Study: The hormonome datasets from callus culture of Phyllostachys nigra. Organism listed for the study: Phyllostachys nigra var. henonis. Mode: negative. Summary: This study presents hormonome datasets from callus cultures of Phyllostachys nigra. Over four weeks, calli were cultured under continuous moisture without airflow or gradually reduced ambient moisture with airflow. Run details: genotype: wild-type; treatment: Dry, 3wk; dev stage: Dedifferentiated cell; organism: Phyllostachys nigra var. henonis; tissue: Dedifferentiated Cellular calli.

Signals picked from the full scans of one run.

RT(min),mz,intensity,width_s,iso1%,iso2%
7.65,137.036,3.9e3,11,-,-
7.73,141.031,4.2e3,20,-,-
7.73,137.097,1.3e3,7,-,-
7.77,136.991,3.2e3,7,-,-
7.80,141.075,1.1e3,4,-,-
7.81,137.024,1.5e5,19,-,-
7.84,140.986,4.2e4,10,-,-
7.84,136.991,2.5e3,3,-,-
7.84,137.030,7.2e2,4,-,-
7.86,137.061,3.1e3,18,-,-
7.89,137.072,5.5e2,2,-,-
7.91,141.056,4.4e4,13,-,-
7.93,136.974,1.1e3,5,-,-
7.97,140.986,3.9e4,2,-,-
7.97,136.991,3.8e3,12,-,-
8.01,141.050,4.1e5,8,-,-
8.02,137.044,1.4e3,16,-,-
8.03,137.061,8.8e3,8,-,-
8.05,141.044,2.0e3,3,-,-
8.06,137.019,1.1e3,2,-,-
8.09,137.024,1.9e5,29,-,-
8.11,141.067,1.1e3,6,-,-
8.13,137.036,3.2e3,12,-,-
8.16,140.986,4.5e4,8,-,-
8.21,140.986,4.5e4,3,-,-
8.22,137.044,1.2e3,10,-,-
8.24,137.097,2.5e3,4,-,-
8.26,140.986,3.6e4,3,-,-
8.27,137.097,2.6e3,3,-,-
8.27,141.092,1.6e4,18,-,-
8.30,140.986,2.7e4,3,-,-
8.35,141.050,8.4e3,6,-,-
8.37,140.986,4.0e4,4,-,-
8.38,136.991,2.8e3,11,-,-
8.40,141.002,4.8e3,9,-,-
8.44,140.986,4.0e4,2,-,-
8.47,137.049,1.5e3,5,-,-
8.48,137.052,1.3e3,8,-,-
8.51,137.097,1.4e3,8,-,-
8.53,140.986,3.9e4,3,-,-
8.53,141.050,6.2e3,4,-,-
8.54,137.036,2.8e3,24,-,-
8.54,137.044,1.2e3,13,-,-
8.55,136.991,2.4e3,3,-,-
8.60,141.092,1.9e4,9,-,-
8.60,141.038,5.5e3,5,-,-
8.66,141.056,1.1e4,4,-,-
8.66,141.050,4.4e3,2,-,-
8.66,136.991,2.2e3,6,-,-
8.67,141.019,1.9e4,5,-,-
8.67,136.999,1.1e3,14,-,-
8.69,141.031,3.6e3,41,-,-
8.75,347.198,1.8e3,3,-,-
8.76,347.147,1.0e4,7,-,-
8.78,349.105,3.8e4,6,-,-
8.80,349.223,1.8e4,9,-,-
8.80,349.178,1.3e4,5,-,-
8.80,347.172,2.8e5,7,-,-
8.80,349.115,1.6e4,8,-,-
8.82,349.070,2.4e3,3,-,-
8.84,347.089,7.7e3,14,-,-
8.86,349.151,3.7e5,11,-,-
8.95,347.079,2.1e3,3,-,-
9.00,349.210,3.8e3,5,-,-
9.02,347.190,2.3e4,6,-,-
9.04,349.163,1.6e6,6,-,-
9.04,347.155,8.9e3,5,-,-
9.05,347.099,9.3e3,10,-,-
9.09,349.223,3.0e4,8,-,-
9.10,347.117,1.9e4,9,-,-
9.17,346.995,7.9e4,48,-,-
9.19,349.094,2.3e5,5,-,-
9.21,349.187,5.6e5,11,-,-
9.23,347.227,4.8e3,6,-,-
9.24,349.105,2.3e4,7,-,-
9.25,347.080,2.2e3,3,-,-
9.26,346.962,3.9e3,6,-,-
9.35,349.179,5.0e3,2,-,-
9.38,347.126,1.5e5,10,-,-
9.40,347.135,4.0e5,5,-,-
9.42,349.187,5.5e5,8,-,-
9.44,347.227,5.0e3,11,-,-
9.45,347.118,7.5e3,5,-,-
9.46,347.055,1.5e3,2,-,-
9.47,347.078,8.3e3,5,-,-
9.49,349.051,7.3e3,3,-,-
9.55,174.049,1.2e3,3,-,-
9.56,179.072,6.2e4,9,-,-
9.62,179.088,5.7e4,6,-,-
9.66,174.122,8.0e2,3,-,-
9.67,179.014,2.4e4,61,-,-
9.70,179.119,4.3e4,6,-,-
9.72,174.049,1.4e3,11,-,-
9.73,179.091,8.7e3,6,-,-
9.76,179.029,7.2e2,3,-,-
9.82,174.085,1.1e5,7,-,-
9.82,179.046,2.7e3,16,-,-
9.84,179.002,9.6e2,4,-,-
9.87,174.122,8.5e3,6,-,-
9.89,174.097,1.8e3,8,-,-
